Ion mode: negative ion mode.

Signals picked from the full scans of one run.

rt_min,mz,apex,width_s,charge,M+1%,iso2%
17.39,915.685,1.6e1,5,-,-,-
17.40,807.608,2.5e1,5,-,-,-
17.40,137.894,1.8e1,4,-,-,-
17.40,789.225,1.2e1,4,-,-,-
17.40,486.273,1.0e1,4,-,-,-
17.40,725.529,9.0e0,8,-,-,-
17.41,118.900,2.7e1,11,-,-,-
17.41,717.561,2.0e1,6,-,-,-
17.42,150.891,1.4e1,4,-,-,-
17.42,277.150,1.0e1,4,-,-,-
17.43,805.194,9.3e0,4,-,-,-
17.43,120.900,9.1e0,4,-,-,-
17.44,195.809,1.2e1,5,-,-,-
17.44,754.542,1.1e1,5,-,-,-
17.44,808.665,7.4e0,5,-,-,-
17.45,695.553,2.8e1,4,-,-,-
17.45,737.581,1.6e1,3,-,-,-
17.45,264.170,1.0e1,7,-,-,-
17.45,312.832,6.1e0,7,-,-,-
17.45,201.855,3.5e1,13,-,-,-
17.46,691.545,3.1e1,3,1,68,-
17.46,325.185,1.9e1,5,-,-,-
17.46,1338.019,7.1e0,10,1,71,-
17.47,572.421,2.5e1,4,-,-,-
17.47,132.896,1.5e1,5,-,-,-
17.47,653.491,1.5e1,4,-,-,-
17.47,293.179,1.1e1,3,-,-,-
17.47,138.019,5.1e0,5,-,-,-
17.48,406.275,3.2e1,6,-,-,-
17.48,160.838,7.1e0,4,-,-,-
17.49,218.824,3.1e1,7,-,-,-
17.49,197.811,1.6e1,4,-,-,-
17.49,339.206,1.5e1,4,-,-,-
17.49,220.819,1.5e1,3,-,-,-
17.49,198.864,1.2e1,4,-,-,-
17.50,713.180,2.8e1,6,-,-,-
17.50,709.566,1.6e1,6,-,-,-
17.50,132.870,1.3e1,4,-,-,-
17.50,178.841,1.1e1,5,-,-,-
17.50,135.896,3.5e1,8,-,-,-
17.50,683.520,2.9e1,4,-,-,-
17.50,711.525,1.9e1,5,-,-,-
17.50,668.516,1.5e1,8,-,-,-
17.51,808.638,9.1e0,5,-,-,-
17.51,160.911,8.1e0,4,-,-,-
17.51,798.587,5.1e0,6,-,-,-
17.52,325.177,1.6e1,4,-,-,-
17.52,789.228,8.1e0,4,-,-,-
17.53,764.572,3.5e1,8,-,-,-
17.53,132.901,1.5e1,4,-,-,-
17.53,766.575,1.2e1,6,-,-,-
17.54,201.861,2.7e1,6,-,-,-
17.54,102.937,1.4e1,7,-,-,-
17.54,395.254,1.1e1,3,-,-,-
17.55,120.895,1.2e1,7,-,-,-
17.55,684.512,1.1e1,4,-,-,-
17.55,132.995,1.0e1,6,-,-,-
17.55,1337.974,9.1e0,4,-,-,-
17.55,1338.996,6.1e0,4,-,-,-
17.56,915.657,3.0e1,3,-,-,-
17.56,917.659,2.2e1,4,-,-,-
17.56,339.199,1.9e1,10,-,-,-
17.56,184.869,1.8e1,5,-,-,-
17.56,137.893,1.6e1,2,-,-,-
17.56,312.824,6.1e0,3,-,-,-
17.56,653.492,1.6e1,5,-,-,-
17.56,198.856,1.4e1,4,-,-,-
17.56,761.623,8.3e0,3,-,-,-
17.57,925.238,3.4e1,15,-,-,-
17.57,293.177,1.4e1,4,-,-,-
17.57,145.927,1.0e1,8,-,-,-
17.58,885.662,3.0e1,8,-,-,-
17.59,452.351,2.2e1,6,-,-,-
17.59,182.990,1.5e1,3,-,-,-
17.59,141.927,1.3e1,6,-,-,-
17.59,700.496,1.3e1,3,-,-,-
17.59,178.846,9.1e0,4,-,-,-
17.60,916.661,2.4e1,6,-,-,-
17.60,125.931,1.9e1,3,-,-,-
17.60,639.496,9.6e0,6,-,-,-
17.60,1119.864,6.1e0,3,-,-,-
17.60,239.067,5.1e0,3,-,-,-
17.61,221.802,3.3e1,4,-,-,-
17.61,238.834,1.5e1,7,-,-,-
17.62,130.934,1.4e1,3,-,-,-
17.63,325.182,2.5e1,7,-,-,-
17.63,216.828,2.0e1,6,-,-,-
17.64,695.543,3.0e1,11,-,-,-
17.64,222.845,2.1e1,6,-,-,-
17.64,473.249,1.9e1,4,-,-,-
17.64,808.607,1.3e1,5,-,-,-
17.66,718.568,1.7e1,5,-,-,-
17.66,102.958,1.3e1,4,-,-,-
17.66,265.153,9.9e0,4,-,-,-
17.67,691.539,2.8e1,4,-,-,-
17.67,150.892,1.3e1,7,-,-,-
17.67,395.250,7.1e0,4,-,-,-
17.67,933.623,7.1e0,3,-,-,-
17.69,118.901,1.9e1,6,-,-,-
17.70,293.181,1.2e1,6,-,-,-
17.71,263.161,2.0e1,4,-,-,-
17.71,712.552,9.1e0,6,-,-,-
17.72,212.842,1.4e1,3,-,-,-
17.72,791.593,7.8e0,4,-,-,-
17.73,125.929,3.6e1,10,-,-,-
17.73,485.287,3.6e1,4,-,-,-
17.74,613.427,3.3e1,6,-,-,-
17.74,102.929,9.5e0,4,-,-,-
17.74,796.589,7.1e0,5,-,-,-
17.75,925.247,2.1e1,5,-,-,-
17.75,221.801,1.6e1,5,-,-,-
17.75,139.943,1.3e1,5,-,-,-
17.76,222.842,2.6e1,7,-,-,-
17.76,645.506,1.1e1,2,-,-,-
17.76,197.863,1.0e1,3,-,-,-
17.77,766.591,1.6e1,3,-,-,-
17.77,637.164,1.0e1,3,-,-,-
17.78,466.351,2.3e1,5,-,-,-
17.78,917.656,2.0e1,7,-,-,-
17.78,102.935,1.2e1,5,-,-,-
17.78,927.216,6.9e0,5,-,-,-
17.79,120.900,1.1e1,6,-,-,-
17.86,177.847,3.6e1,4,-,-,-
17.88,242.800,3.2e1,4,-,-,-
17.89,122.895,3.4e1,6,-,-,-
17.90,181.842,3.0e1,2,-,-,-
17.90,159.860,2.4e1,4,-,-,-
17.91,179.840,3.6e1,4,-,-,-
17.91,187.858,2.4e1,4,-,-,-
17.91,778.527,1.8e1,4,-,-,-
17.93,138.874,3.5e1,4,-,-,-
17.93,644.609,3.2e1,4,-,-,-
17.93,363.786,1.9e1,3,-,-,-
17.93,215.870,1.6e1,6,-,-,-
17.94,103.920,3.1e1,15,-,-,-
17.94,408.796,2.2e1,3,-,-,-
17.94,319.797,1.9e1,5,-,-,-
17.94,425.692,1.7e1,4,-,-,-
17.94,101.939,1.5e1,7,-,-,-
17.95,421.793,3.4e1,8,-,-,-
17.95,299.824,3.2e1,5,-,-,-
17.95,117.932,2.5e1,4,-,-,-
17.95,771.566,2.4e1,3,-,-,-
17.96,135.904,3.7e1,5,-,-,-
17.96,136.869,3.3e1,6,-,-,-
17.96,138.908,2.8e1,6,-,-,-
17.96,261.877,2.5e1,4,-,-,-
17.96,115.919,2.4e1,4,-,-,-
17.96,636.635,2.1e1,4,-,-,-
17.96,663.610,1.6e1,5,-,-,-
17.97,572.707,2.8e1,3,-,-,-
17.97,517.681,2.3e1,5,-,-,-
17.97,667.626,1.9e1,4,-,-,-
17.97,775.585,1.7e1,4,-,-,-
17.97,704.611,1.7e1,5,-,-,-
17.97,839.530,1.5e1,3,-,-,-
17.97,538.705,1.5e1,4,-,-,-
17.97,735.571,9.1e0,6,-,-,-
17.98,784.550,2.3e1,6,-,-,-
17.98,558.702,1.7e1,6,-,-,-
17.99,326.830,3.3e1,4,-,-,-
17.99,305.861,2.4e1,4,-,-,-
17.99,130.884,2.0e1,5,-,-,-
18.00,804.575,2.8e1,6,-,-,-
18.00,129.881,2.7e1,10,-,-,-
18.00,443.760,2.0e1,7,-,-,-
18.00,171.878,1.9e1,4,-,-,-
18.00,172.873,3.5e1,5,-,-,-
18.00,219.871,2.3e1,6,-,-,-
18.00,378.786,1.4e1,5,-,-,-
18.01,554.709,3.2e1,3,-,-,-
18.01,673.636,3.2e1,6,-,-,-
18.01,529.700,2.3e1,4,-,-,-
18.01,100.950,1.2e1,4,-,-,-
18.02,496.725,3.1e1,3,-,-,-
18.02,648.643,1.9e1,6,-,-,-
18.02,488.720,1.5e1,6,-,-,-
18.03,467.767,3.1e1,5,-,-,-
18.03,638.640,2.9e1,7,-,-,-
18.03,831.533,2.4e1,5,-,-,-
18.03,347.797,2.2e1,4,-,-,-
18.03,689.630,2.0e1,5,-,-,-
18.03,657.640,1.0e1,4,-,-,-
18.03,134.991,9.4e0,6,-,-,-
18.04,492.739,2.3e1,7,-,-,-
18.04,290.801,2.0e1,7,-,-,-
18.04,681.616,1.9e1,5,-,-,-
18.04,465.773,1.7e1,5,-,-,-
18.04,772.595,1.5e1,5,-,-,-
18.04,375.790,1.5e1,5,-,-,-
18.04,476.730,1.0e1,5,-,-,-
18.05,683.619,2.6e1,4,-,-,-
18.05,613.694,2.1e1,4,-,-,-
18.05,508.723,2.0e1,3,-,-,-
18.05,724.595,1.7e1,7,-,-,-
18.05,130.892,1.3e1,4,-,-,-
18.05,765.542,1.2e1,4,-,-,-
18.05,554.713,2.8e1,7,-,-,-
18.05,422.779,1.5e1,6,-,-,-
18.06,186.874,2.1e1,6,-,-,-
18.06,524.713,1.7e1,5,-,-,-
18.06,319.809,1.5e1,4,-,-,-
18.06,447.717,1.0e1,3,-,-,-
18.07,521.721,2.2e1,8,-,-,-
18.07,101.942,1.5e1,4,-,-,-
18.07,634.642,1.3e1,4,-,-,-
18.08,687.654,3.4e1,4,-,-,-
18.08,640.645,2.1e1,3,-,-,-
18.09,628.701,1.7e1,5,-,-,-
18.10,788.573,1.8e1,5,-,-,-
18.10,643.621,1.2e1,5,-,-,-
18.11,497.720,1.6e1,5,-,-,-
18.11,101.938,1.5e1,5,-,-,-
18.11,100.959,8.1e0,4,-,-,-
18.11,145.933,3.6e1,10,-,-,-
18.12,504.703,1.4e1,5,-,-,-
18.12,790.605,8.1e0,4,-,-,-
18.13,219.869,1.8e1,3,-,-,-
18.13,459.742,1.7e1,7,-,-,-
18.13,178.979,1.2e1,4,-,-,-
18.13,542.724,1.1e1,5,-,-,-
18.13,495.716,6.1e0,3,-,-,-
18.13,165.905,6.1e0,6,-,-,-
18.14,334.792,3.6e1,6,1,36,-
18.14,496.731,2.5e1,4,-,-,-
18.14,642.645,1.7e1,4,-,-,-
18.14,689.622,1.1e1,3,-,-,-
18.14,130.888,1.1e1,9,-,-,-
18.14,182.896,7.1e0,3,-,-,-
18.15,644.620,1.3e1,4,-,-,-
18.15,395.769,1.0e1,4,-,-,-
18.15,650.638,7.5e0,8,-,-,-
18.16,150.918,1.5e1,6,-,-,-
18.16,525.708,2.9e1,4,-,-,-
18.16,129.884,1.6e1,6,-,-,-
18.16,146.884,1.2e1,6,-,-,-
18.16,130.895,1.1e1,3,-,-,-
18.16,338.857,9.1e0,5,-,-,-
18.17,615.713,2.5e1,3,-,-,-
18.17,408.788,2.5e1,6,-,-,-
18.17,145.877,1.1e1,5,-,-,-
18.17,117.936,1.1e1,3,-,-,-
18.19,208.843,7.6e0,7,-,-,-
18.19,784.549,5.1e0,4,-,-,-
18.20,716.630,1.6e1,4,-,-,-
18.21,317.791,1.0e1,5,-,-,-
18.21,178.976,9.1e0,5,-,-,-
18.21,215.859,8.1e0,4,-,-,-
18.21,743.535,6.7e0,5,-,-,-
18.22,174.882,3.6e1,7,-,-,-
18.22,105.935,1.7e1,5,-,-,-
18.22,144.936,8.8e0,4,-,-,-
18.22,152.898,2.5e1,11,-,-,-
18.22,116.928,1.9e1,10,-,-,-
18.22,162.891,1.4e1,2,-,-,-
18.22,742.559,7.2e0,9,-,-,-
18.22,365.787,6.3e0,5,-,-,-
18.23,116.931,1.4e1,5,-,-,-
18.23,183.017,1.2e1,4,-,-,-
18.24,363.793,1.3e1,4,-,-,-
18.24,601.662,5.5e0,5,-,-,-
18.25,576.650,1.2e1,3,-,-,-
18.25,160.897,8.1e0,6,-,-,-
18.25,164.896,6.1e0,4,-,-,-
18.25,618.638,6.1e0,4,-,-,-
18.25,162.982,6.1e0,4,-,-,-
18.26,334.788,2.5e1,4,-,-,-
18.26,773.599,4.1e0,5,-,-,-
18.27,352.857,2.6e1,5,-,-,-
18.27,494.711,1.2e1,4,-,-,-
18.27,319.806,8.1e0,6,-,-,-
18.27,114.949,6.1e0,5,-,-,-
18.28,145.929,2.4e1,7,-,-,-
18.28,364.794,1.9e1,4,-,-,-
18.28,101.942,1.3e1,5,-,-,-
18.28,751.591,4.1e0,7,-,-,-
18.29,117.934,1.3e1,5,-,-,-
18.29,586.774,7.1e0,3,-,-,-
18.30,425.782,6.1e0,6,-,-,-
18.31,421.792,1.5e1,5,-,-,-
18.31,496.725,1.2e1,3,-,-,-
18.31,529.727,8.4e0,5,-,-,-
18.31,734.613,6.1e0,4,-,-,-
18.31,440.835,6.1e0,5,-,-,-
18.32,305.862,1.0e1,4,-,-,-
18.32,100.953,8.1e0,6,-,-,-
18.32,175.862,5.1e0,3,-,-,-
18.33,352.851,2.5e1,9,-,-,-
18.33,570.714,1.9e1,4,-,-,-
18.33,642.656,7.1e0,4,-,-,-
18.33,180.900,7.1e0,3,-,-,-
18.33,118.944,6.3e0,3,-,-,-
18.33,145.881,4.1e0,4,-,-,-
18.34,523.720,6.6e0,5,-,-,-
18.35,161.898,5.1e0,4,-,-,-
18.36,134.990,9.1e0,5,-,-,-
18.37,453.789,1.8e1,8,-,-,-
18.37,615.709,1.5e1,4,-,-,-
18.37,183.015,1.4e1,5,-,-,-
18.37,162.988,1.2e1,4,-,-,-
18.37,294.843,7.1e0,4,-,-,-
18.37,339.827,6.1e0,2,-,-,-
18.37,475.729,4.1e0,4,-,-,-
18.37,627.684,4.1e0,5,-,-,-
18.38,527.697,5.1e0,4,-,-,-
18.38,171.880,5.1e0,3,-,-,-
18.39,290.802,1.0e1,5,-,-,-
18.39,421.798,1.0e1,5,-,-,-
18.39,132.870,5.1e0,4,-,-,-
18.39,419.803,4.1e0,3,-,-,-
18.40,217.862,3.5e1,5,-,-,-
18.40,100.933,8.6e0,8,-,-,-
18.40,640.634,8.1e0,3,-,-,-
18.40,144.873,3.0e0,4,-,-,-
18.41,420.789,1.3e1,6,-,-,-
18.41,136.908,7.1e0,5,-,-,-
18.41,148.908,4.1e0,6,-,-,-
18.41,157.937,3.0e0,3,-,-,-
18.41,202.929,3.0e0,5,-,-,-
18.42,218.869,2.1e1,4,-,-,-
18.42,160.900,1.0e1,4,-,-,-
18.42,332.803,6.9e0,6,-,-,-
18.42,539.708,6.1e0,4,-,-,-
18.42,313.794,3.0e0,6,-,-,-
18.43,230.886,4.1e0,4,-,-,-
18.43,300.875,3.0e0,5,-,-,-
18.43,150.915,1.0e1,13,-,-,-
18.44,162.985,1.4e1,2,-,-,-
18.44,377.806,6.1e0,4,-,-,-
18.44,454.752,5.1e0,4,-,-,-
18.44,527.711,4.1e0,6,-,-,-
18.44,459.713,3.0e0,5,-,-,-
18.44,647.646,2.0e0,7,-,-,-
18.45,101.950,5.3e0,5,-,-,-
18.46,350.835,7.1e0,6,-,-,-
18.46,687.643,7.1e0,5,-,-,-
18.46,367.852,3.0e0,4,-,-,-
18.47,172.879,6.1e0,7,-,-,-
18.47,613.647,4.1e0,5,-,-,-
18.47,329.808,3.0e0,5,-,-,-
18.48,115.921,9.5e0,7,-,-,-
18.49,159.895,1.1e1,6,-,-,-
18.49,104.928,5.1e0,4,-,-,-
18.49,262.859,2.9e1,9,-,-,-
18.49,152.896,1.6e1,6,-,-,-
18.49,348.790,4.1e0,4,-,-,-
18.49,191.937,3.0e0,3,-,-,-
18.49,556.666,2.0e0,4,-,-,-
18.50,156.892,5.1e0,4,-,-,-
18.51,128.926,6.1e0,4,-,-,-
18.52,416.802,6.1e0,4,-,-,-
18.52,314.795,2.0e0,4,-,-,-
18.53,406.762,4.1e0,6,-,-,-
18.54,217.860,2.4e1,5,-,-,-
18.54,105.933,5.1e0,7,-,-,-
18.55,103.925,1.5e1,4,-,-,-
18.55,620.648,3.0e0,3,-,-,-
18.55,162.936,4.1e0,4,-,-,-
18.56,334.782,1.3e1,4,-,-,-
18.56,230.874,5.1e0,5,-,-,-
18.56,154.889,4.1e0,5,-,-,-
18.57,156.897,1.1e1,7,-,-,-
18.58,146.937,3.0e1,3,-,-,-
18.58,161.889,6.6e0,9,-,-,-
18.58,190.876,5.5e0,3,-,-,-
18.58,390.787,2.0e0,5,-,-,-
18.59,218.871,1.9e1,4,-,-,-
18.60,352.852,1.7e1,7,-,-,-
18.60,335.793,6.1e0,6,-,-,-
18.60,130.892,3.0e0,3,-,-,-
18.60,146.940,2.8e1,4,-,-,-
18.60,129.885,7.0e0,4,-,-,-
18.60,101.939,6.4e0,4,-,-,-
18.60,183.910,4.1e0,3,-,-,-
18.60,132.861,3.0e0,5,-,-,-
18.61,134.987,1.7e1,4,-,-,-
18.61,152.896,1.3e1,4,-,-,-
18.61,210.958,5.1e0,6,-,-,-
18.61,475.828,4.1e0,5,-,-,-
18.61,402.788,2.0e0,4,-,-,-
18.62,303.873,3.0e0,4,-,-,-
18.63,129.931,7.1e0,4,-,-,-
18.63,375.792,6.1e0,3,-,-,-
18.64,162.896,1.8e1,7,-,-,-
18.64,364.791,6.1e0,5,-,-,-
18.65,118.990,9.1e0,3,-,-,-
18.65,190.879,6.1e0,3,-,-,-
18.65,129.940,3.5e0,5,-,-,-
18.65,646.620,3.0e0,2,-,-,-
18.65,144.938,3.0e0,4,-,-,-
18.66,173.872,3.1e1,5,-,-,-
18.66,129.877,1.0e1,5,-,-,-
18.66,161.894,8.6e0,3,-,-,-
18.66,424.773,7.1e0,7,-,-,-
18.66,570.705,1.2e1,4,-,-,-
18.66,159.895,1.0e1,13,-,-,-
18.66,145.927,1.0e1,5,-,-,-
18.67,116.926,1.2e1,9,-,-,-
18.67,421.774,5.1e0,5,-,-,-
18.68,180.901,7.5e0,4,-,-,-
